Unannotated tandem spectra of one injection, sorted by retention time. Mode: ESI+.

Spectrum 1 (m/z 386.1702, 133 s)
(61.0090, 7), (66.0443, 7), (72.9965, 8), (77.0372, 8), (88.0209, 100), (89.0224, 8), (90.0156, 8), (91.0526, 10), (101.0359, 11), (105.0663, 10), (141.9750, 21), (181.0782, 8), (186.0346, 18), (188.0747, 8), (198.0337, 12), (201.0455, 18), (202.0401, 10), (207.0871, 10), (211.0273, 11), (212.0397, 15), (213.0449, 27), (216.9963, 8), (218.0063, 16), (224.0313, 74), (225.0403, 14), (236.0289, 7), (239.0615, 9), (240.0775, 11), (244.0119, 10), (245.0167, 15), (246.0196, 7), (253.0642, 13), (254.0681, 7), (257.0161, 17), (271.0312, 12), (285.0329, 10)

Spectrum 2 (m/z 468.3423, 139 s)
(55.0116, 70), (55.0495, 13), (56.0433, 22), (56.0495, 19), (57.0484, 6), (57.0624, 8), (60.0360, 6), (67.0472, 8), (69.0620, 91), (70.0579, 3), (79.0454, 7), (81.0599, 15), (83.0770, 10), (86.0491, 3), (86.0864, 100), (87.0720, 4), (87.0924, 14), (91.0418, 3), (93.0592, 5), (97.0517, 7), (98.0467, 3), (107.0725, 3), (112.1012, 8), (147.0348, 4), (153.1087, 7), (221.0767, 3), (328.0644, 7)

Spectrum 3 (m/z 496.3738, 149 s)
(55.0274, 30), (55.0636, 40), (56.0576, 14), (57.0793, 6), (69.0822, 39), (70.0836, 3), (71.0977, 7), (72.0926, 4), (79.0645, 5), (81.0841, 8), (83.0633, 4), (83.0995, 10), (84.0951, 4), (86.1111, 100), (87.1151, 4), (97.0814, 5), (97.1171, 5), (107.1033, 4), (112.1284, 4), (154.1811, 3)

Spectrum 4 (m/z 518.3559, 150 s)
(55.0275, 67), (55.0635, 60), (57.0794, 51), (79.0678, 35), (86.1095, 100), (91.0660, 19), (97.0782, 47), (105.0895, 5), (117.0884, 53), (118.0891, 38), (159.1376, 20), (167.1158, 23), (177.0998, 13), (180.0903, 36), (219.1339, 22), (221.1367, 33), (252.0887, 23), (300.1707, 9)

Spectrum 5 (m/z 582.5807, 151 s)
(55.0636, 19), (56.0575, 4), (57.0798, 100), (58.0825, 10), (67.0654, 4), (68.0603, 4), (69.0800, 9), (70.0769, 49), (71.0824, 3), (71.0969, 20), (73.0391, 6), (81.0847, 8), (85.1161, 8), (86.1188, 3), (88.0906, 43), (93.0897, 3), (95.1017, 4), (102.1102, 5), (106.1045, 4), (109.1166, 4)

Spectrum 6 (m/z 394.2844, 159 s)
(55.0487, 50), (56.0511, 7), (57.0638, 6), (65.0311, 5), (77.0296, 5), (80.0399, 12), (81.0479, 8), (83.0770, 9), (92.0399, 16), (93.0472, 84), (94.0506, 5), (106.0151, 3), (106.0419, 16), (107.0494, 79), (108.0590, 7), (108.0694, 4), (120.0657, 17), (129.0581, 6), (133.0262, 3), (134.0322, 25), (135.0730, 8), (136.0457, 3), (144.0665, 5), (156.0633, 8), (166.0488, 16), (167.0556, 37), (168.0625, 10), (181.0547, 9), (182.0611, 4), (183.0736, 53), (184.0791, 100), (185.0849, 10), (210.0555, 4), (210.0939, 4), (211.0655, 5), (211.0974, 3)

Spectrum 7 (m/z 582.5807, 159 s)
(55.0485, 28), (57.0639, 100), (58.0649, 5), (67.0456, 4), (69.0641, 9), (70.0571, 59), (71.0777, 20), (73.0216, 5), (81.0637, 5), (85.0917, 13), (88.0654, 51), (95.0751, 9), (97.0892, 7), (109.0899, 6), (183.1172, 4), (311.2609, 7), (350.3347, 4), (547.0634, 3)

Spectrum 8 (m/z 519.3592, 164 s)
(91.0526, 5), (106.0669, 4), (117.0560, 7), (118.0639, 30), (130.0648, 9), (131.0703, 6), (132.0796, 82), (133.0832, 12), (144.0791, 26), (145.0879, 18), (146.0945, 7), (158.0953, 22), (159.1034, 19), (160.1070, 4), (174.1270, 100), (175.1307, 11)

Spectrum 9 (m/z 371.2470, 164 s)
(157.0856, 9), (158.0964, 6), (182.0934, 4), (184.1101, 14), (325.1651, 8), (339.1837, 100), (340.1869, 24)

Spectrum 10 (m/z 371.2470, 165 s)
(156.0798, 3), (157.0861, 12), (158.0939, 4), (181.0842, 4), (182.0957, 8), (184.1131, 12), (185.1114, 3), (324.1550, 4), (325.1720, 6), (339.1831, 100), (340.1854, 33), (341.1949, 4)

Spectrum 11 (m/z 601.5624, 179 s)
(58.0694, 25), (70.0332, 38), (83.0484, 53), (84.0806, 19), (88.0737, 64), (105.0694, 100), (108.0433, 21), (118.0606, 33), (119.0478, 13), (119.0742, 27), (132.0801, 30), (157.0986, 16), (159.0820, 9), (174.1083, 30), (178.0896, 14), (182.0907, 35), (195.0951, 29), (200.1404, 17), (234.1036, 22), (234.1444, 33), (245.1033, 35), (272.1393, 21), (297.1466, 16), (318.2025, 30), (336.1306, 17), (389.1851, 31), (439.2753, 27), (498.2410, 39), (528.3266, 18), (586.6554, 5)

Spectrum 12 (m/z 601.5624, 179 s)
(57.0305, 34), (57.0680, 100), (58.0682, 41), (71.0815, 38), (83.0490, 42), (88.0728, 39), (105.0657, 99), (120.0566, 52), (133.0641, 46), (142.1628, 18), (144.0502, 27), (145.8905, 30), (151.1090, 36), (162.1089, 12), (181.0751, 13), (182.0911, 36), (184.1066, 10), (199.1712, 41), (221.1144, 50), (244.0957, 46), (254.1637, 14), (267.0976, 5), (312.1245, 21), (328.2156, 21), (336.1507, 25), (399.1536, 56), (438.1927, 9), (499.2907, 29), (515.2668, 19), (542.3408, 26)

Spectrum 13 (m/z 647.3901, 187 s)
(55.0510, 92), (59.0456, 20), (85.0312, 25), (93.0709, 100), (121.0697, 19), (122.0652, 34), (133.1033, 12), (141.0705, 52), (210.1191, 34), (301.0559, 18), (339.2065, 26), (340.3588, 13), (357.1275, 6)

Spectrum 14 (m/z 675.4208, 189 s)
(67.0549, 90), (69.0325, 87), (71.0814, 34), (83.0438, 11), (107.0833, 69), (111.0400, 40), (119.0811, 86), (133.0620, 100), (135.0745, 23), (170.0681, 69), (174.1200, 38), (177.0893, 63), (219.1642, 40), (238.1569, 71), (491.1882, 27), (663.4658, 18)

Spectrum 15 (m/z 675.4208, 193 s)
(131.0697, 48), (132.0852, 91), (133.0396, 38), (135.0974, 16), (147.0791, 14), (171.0888, 15), (174.1227, 100), (175.1237, 76), (199.1339, 38), (200.1354, 54), (212.1364, 41), (235.1305, 79), (256.2612, 26), (269.1015, 38), (274.1382, 25), (283.2519, 23), (322.3092, 29), (332.1678, 27), (340.2020, 56), (344.2139, 19), (369.1857, 84), (416.2033, 33), (419.1362, 34), (478.2540, 27), (520.2847, 8), (537.3135, 10), (589.3552, 5)

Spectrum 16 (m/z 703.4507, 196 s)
(57.0697, 15), (73.0260, 15), (83.0480, 100), (91.0524, 23), (95.0791, 10), (108.0839, 5), (111.0444, 8), (119.0794, 24), (125.0937, 19), (155.0904, 10), (234.1661, 7), (258.1148, 4), (303.1358, 25), (327.0765, 17), (331.2121, 47), (371.1413, 15), (383.1348, 9), (384.1359, 19), (411.2840, 8), (431.7244, 33), (450.4314, 9), (456.1451, 29), (495.2581, 8), (703.4412, 14)

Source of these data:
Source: Antarctic bacteria
Instrument: Agilent QTOF
Sample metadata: treatment: sodium nitroprusside (SNP); medium: ISP4
Title: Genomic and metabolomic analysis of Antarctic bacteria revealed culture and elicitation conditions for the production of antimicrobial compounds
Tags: Metabolome, Antarctic, Bacteria
MassIVE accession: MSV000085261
